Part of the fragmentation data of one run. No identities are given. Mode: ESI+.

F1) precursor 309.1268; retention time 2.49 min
strong (>30%): 309.1302
medium (5-30%): 129.1268 152.9672 171.1162 244.0611 273.0357 273.1279 278.2000 289.1169 303.1253

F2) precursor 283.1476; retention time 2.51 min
strong (>30%): 101.0591 113.0613 135.0429 139.0715 142.0844 201.0960 229.0877 231.0269 265.1389 266.1465

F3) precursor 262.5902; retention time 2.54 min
strong (>30%): 177.0081 191.1432 218.0650 227.0726 251.0871 260.0897
medium (5-30%): 133.0646 149.0373 173.1281 190.0517

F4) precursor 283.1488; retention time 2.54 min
strong (>30%): 283.1518
medium (5-30%): 181.0757 217.0985 229.0877 233.0838 235.1070 251.0937 263.0904 265.1418 281.1357

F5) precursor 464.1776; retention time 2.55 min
strong (>30%): 161.0947 173.1176 189.0975 211.1249 221.1104 255.1163 360.1074 369.0775 397.0784 462.2152

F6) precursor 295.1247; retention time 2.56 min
strong (>30%): 295.1276
medium (5-30%): 139.0492 164.9774 177.9803 219.0599 235.1098 235.1343 237.1125 251.1420 278.0804

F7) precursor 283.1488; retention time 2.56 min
strong (>30%): 283.1505
medium (5-30%): 99.0412 140.0596 157.1032 158.0481 161.0946 251.0843 266.1428 277.0883 281.1409

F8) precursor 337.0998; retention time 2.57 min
strong (>30%): 337.1037
medium (5-30%): 159.0763 177.0490 179.1032 187.0327 249.0234 249.1334 260.0157 285.0880 335.1782

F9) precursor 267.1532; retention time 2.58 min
strong (>30%): 267.1542
medium (5-30%): 135.0800 142.1224 159.1015 179.0714 187.0764 205.0834 236.0851 249.1048 249.1714

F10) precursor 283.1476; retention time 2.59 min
strong (>30%): 95.0880 99.0432 165.0926 225.1531 265.1430 266.1238 270.0856 272.0792 273.8823 275.0634

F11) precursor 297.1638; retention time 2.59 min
strong (>30%): 133.0508 134.0612 141.0537 197.0751 203.0717 210.1278 239.0872 250.0807 278.1082 289.0596

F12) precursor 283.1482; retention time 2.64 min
strong (>30%): 177.0996 283.1515
medium (5-30%): 139.0529 139.0764 167.0689 171.0331 197.1087 226.0327 255.0242 281.1449

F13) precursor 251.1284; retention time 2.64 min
strong (>30%): 121.0977 139.0435 142.0798 176.1098 191.1036 192.0834 193.8899 206.1201 219.1103 234.9513

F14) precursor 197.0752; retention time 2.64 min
strong (>30%): 95.0492 157.0610 165.0825 167.1101 175.0779

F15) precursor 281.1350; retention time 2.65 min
strong (>30%): 281.1384
medium (5-30%): 86.0967 99.0750 111.1132 184.0706 249.0614 259.9998 260.0609 265.1412 279.1310

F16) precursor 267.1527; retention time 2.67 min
strong (>30%): 100.0188 193.0699 194.0867 205.1291 209.1215 234.0852 235.1192 249.1054 251.1021 257.0987

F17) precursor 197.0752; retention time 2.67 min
strong (>30%): 197.0784
medium (5-30%): 95.0880 97.0987 98.0607 119.0768 137.0592 146.0282 155.0706 181.0810 181.1158

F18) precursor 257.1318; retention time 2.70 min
strong (>30%): 101.0732 127.0736 151.0205 168.0743 174.9936 183.1073 199.1522 211.0916 223.0990 235.1162

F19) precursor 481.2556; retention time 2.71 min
strong (>30%): 165.0646 185.1476 265.1382 267.1556 311.0966 323.0808 327.0859 339.0941 399.1696 408.4368

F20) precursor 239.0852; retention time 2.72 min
strong (>30%): 239.0886
medium (5-30%): 107.0822 172.0137 173.0326 179.0901 221.0987 223.0902 223.1318
weak (<5%): 167.0638 236.0822

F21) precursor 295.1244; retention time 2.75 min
strong (>30%): 277.1173 278.1155
medium (5-30%): 199.0791 202.0829 233.1325 249.0394 251.1053 266.1044 275.0933 280.1435

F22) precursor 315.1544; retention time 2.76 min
strong (>30%): 211.0724 237.0913 279.1375 297.1480
medium (5-30%): 97.0615 199.0710 212.0789 213.0836 279.0974 280.1445

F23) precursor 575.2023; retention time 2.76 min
strong (>30%): 575.2097
medium (5-30%): 137.0569 258.0832 271.0652 287.0486 305.0913 349.1719 428.1404 531.1855 559.0862

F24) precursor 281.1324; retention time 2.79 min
strong (>30%): 263.1433 281.1353
medium (5-30%): 123.0790 183.0938 211.0930 217.1073 217.1307 262.1718 265.1474 279.0577

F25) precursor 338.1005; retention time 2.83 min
strong (>30%): 127.0376 174.9803 182.1169 186.0482 194.1061 195.1034 239.0717 250.0712 258.1758 320.2390

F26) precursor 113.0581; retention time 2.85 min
strong (>30%): 113.0605
medium (5-30%): 112.0768 113.0254
weak (<5%): 113.2330

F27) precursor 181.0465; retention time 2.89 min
strong (>30%): 95.0609 97.9897 99.0849 110.0515 138.0308 141.9587 142.0299 157.0485 165.0927 165.1106

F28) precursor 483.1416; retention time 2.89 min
strong (>30%): 181.0488
medium (5-30%): 137.0569 140.0456 155.0731 182.0525 201.0114 231.0659 325.0634 325.0967 343.1031

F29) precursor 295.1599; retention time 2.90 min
strong (>30%): 131.0599 139.0500 141.0537 151.0391 177.0916 181.0484 187.0656 239.0411 257.2424 273.1216

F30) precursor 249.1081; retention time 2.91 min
strong (>30%): 249.1103
medium (5-30%): 91.0460 117.0880 169.0877 175.0566 191.1073 194.0450 214.1478 222.1153 231.1085

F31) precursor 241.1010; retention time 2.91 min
strong (>30%): 241.1049
medium (5-30%): 101.0598 135.0799 181.1184 195.1339 206.0855 207.1361 210.9772 217.0749 225.1484

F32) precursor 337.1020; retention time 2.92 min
strong (>30%): 177.0622 337.1053
medium (5-30%): 127.1183 181.0514 197.0554 205.0034 259.9065 297.0331 314.1068 335.1301

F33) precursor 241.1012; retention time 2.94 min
strong (>30%): 241.1030
medium (5-30%): 100.9889 123.1155 159.0788 177.0277 212.0922 221.0984 223.0987 223.1414 231.0358

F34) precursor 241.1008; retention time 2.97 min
strong (>30%): 241.1029
medium (5-30%): 83.0928 97.1065 182.0173 209.0320 213.0911 223.1410 224.1380 225.0662 234.0970

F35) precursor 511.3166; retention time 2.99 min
strong (>30%): 267.1567
medium (5-30%): 181.0502 268.1609
weak (<5%): 199.0566 265.1459 343.0997

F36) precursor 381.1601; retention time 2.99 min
strong (>30%): 132.0785 138.0634 179.0685 255.1193 263.0849 310.0749 319.1065 345.1458 363.1539 364.1554

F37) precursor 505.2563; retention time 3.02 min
strong (>30%): 193.1578 194.1685 211.1688 267.1533 285.1302 295.0219 319.1032 326.1050 373.2274 502.2386

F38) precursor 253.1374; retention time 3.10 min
strong (>30%): 253.1405
medium (5-30%): 121.1041 185.0742 211.0977 228.9791
weak (<5%): 97.0986 214.9529 235.0457 237.1203 251.0830

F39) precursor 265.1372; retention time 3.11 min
strong (>30%): 265.1394
medium (5-30%): 167.1047 174.1225 190.0928 205.0866 207.1299 209.1216 245.0389 246.0733 249.1504

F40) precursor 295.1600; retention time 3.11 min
strong (>30%): 295.1631
medium (5-30%): 99.0412 139.0151 139.0510 165.1309 166.1279 177.0639 190.1477 212.0981 277.2043

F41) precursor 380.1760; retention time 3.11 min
strong (>30%): 190.1208 248.1411
medium (5-30%): 109.1028 126.0608 180.0720 189.1132 201.0535 249.1411 303.1600 323.1142

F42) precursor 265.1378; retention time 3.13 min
strong (>30%): 265.1416
medium (5-30%): 91.0479 95.0880 169.1007 189.1331 197.1198 209.1175 231.1571 242.9331 256.1288

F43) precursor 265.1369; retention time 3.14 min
strong (>30%): 123.0780 167.1023 173.0626 191.1057 193.0837 209.1138 215.0786 229.1390 245.2262 247.1228

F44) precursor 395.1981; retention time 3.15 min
strong (>30%): 140.0833 167.1074 191.0634 193.1252 214.1100 279.1244 312.1125 317.1178 348.1381 374.1026

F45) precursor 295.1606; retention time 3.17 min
strong (>30%): 121.0389 277.1532
medium (5-30%): 95.0841 97.1026 107.0492 157.1221 207.0646 237.1082 242.1144 278.1578

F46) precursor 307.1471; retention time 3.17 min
strong (>30%): 307.1503
medium (5-30%): 163.0062 195.2009 220.0841 223.0811 267.0798 268.0994 271.0815 284.1542 291.1049

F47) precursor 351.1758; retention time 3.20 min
strong (>30%): 351.1785
medium (5-30%): 183.1044 246.9535 290.1844 293.1707 307.1466 316.0933 333.2150 337.0686 349.1597

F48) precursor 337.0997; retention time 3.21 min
strong (>30%): 335.1853 337.1044
medium (5-30%): 158.0005 177.0913 196.0948 237.0006 269.0096 277.1578 327.2618 335.1409

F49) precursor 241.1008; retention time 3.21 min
strong (>30%): 111.0795 125.0654 134.0195 143.9442 163.0670 170.9859 183.1387 186.0996 194.9169 232.0782

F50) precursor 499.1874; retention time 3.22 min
strong (>30%): 167.0918 187.0163 229.0513 233.0744 262.0781 294.1228 337.1345 451.1964 496.2225 496.6741

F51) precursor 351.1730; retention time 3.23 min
strong (>30%): 351.1758
medium (5-30%): 165.0899 222.0974 247.0642 265.1563 267.0242 328.1632 333.1691 349.1634 349.2027

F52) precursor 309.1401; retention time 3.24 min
strong (>30%): 291.1335 309.1438
medium (5-30%): 121.0394 273.1248 292.1370 307.1516
weak (<5%): 99.0819 197.1338 199.1015 266.1822

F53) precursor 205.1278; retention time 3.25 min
strong (>30%): 186.0591 205.1288
medium (5-30%): 119.0008 163.0723 165.0798 170.9548 177.0756 178.1187 179.0927 179.1300

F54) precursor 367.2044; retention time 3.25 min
strong (>30%): 367.2061
medium (5-30%): 184.0732 233.1537 235.0275 247.0852 263.1322 302.8725 347.0427 349.1957 365.1902

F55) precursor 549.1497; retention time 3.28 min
strong (>30%): 234.0806 337.1036 339.1468 339.1602 515.2468
medium (5-30%): 176.9881 185.0851 241.1114 447.1659 539.2154

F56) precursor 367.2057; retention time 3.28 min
strong (>30%): 367.2082
medium (5-30%): 101.0611 149.0567 158.0081 181.0488 267.1187 277.1414 349.2019 365.1498 365.2027

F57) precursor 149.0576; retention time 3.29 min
strong (>30%): 149.0598
medium (5-30%): 105.0347 106.0367
weak (<5%): 114.0779 131.9711 132.1176

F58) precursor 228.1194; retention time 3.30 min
strong (>30%): 104.9966 105.0308 149.0598 150.0602 211.1003
medium (5-30%): 147.0118 150.0773 184.1517 200.1202 209.1624

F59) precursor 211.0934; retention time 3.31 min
strong (>30%): 105.0343 149.0593 211.0915
medium (5-30%): 93.0734 99.0453 149.0074 149.0932 150.0627 169.0801 185.0798

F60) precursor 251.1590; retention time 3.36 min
strong (>30%): 220.0783 242.1145 251.1615
medium (5-30%): 107.0534 117.0946 133.1060 135.1263 173.0234 201.1244 203.0920

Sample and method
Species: Homo sapiens
Instrument: maXis
Preparation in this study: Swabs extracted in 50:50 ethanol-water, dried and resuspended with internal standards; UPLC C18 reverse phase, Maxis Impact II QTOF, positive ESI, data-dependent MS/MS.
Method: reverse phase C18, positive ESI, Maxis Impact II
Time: Week 4
Clinical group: healthy
Material: skin swab, chest
Project: Lululemon clothes study
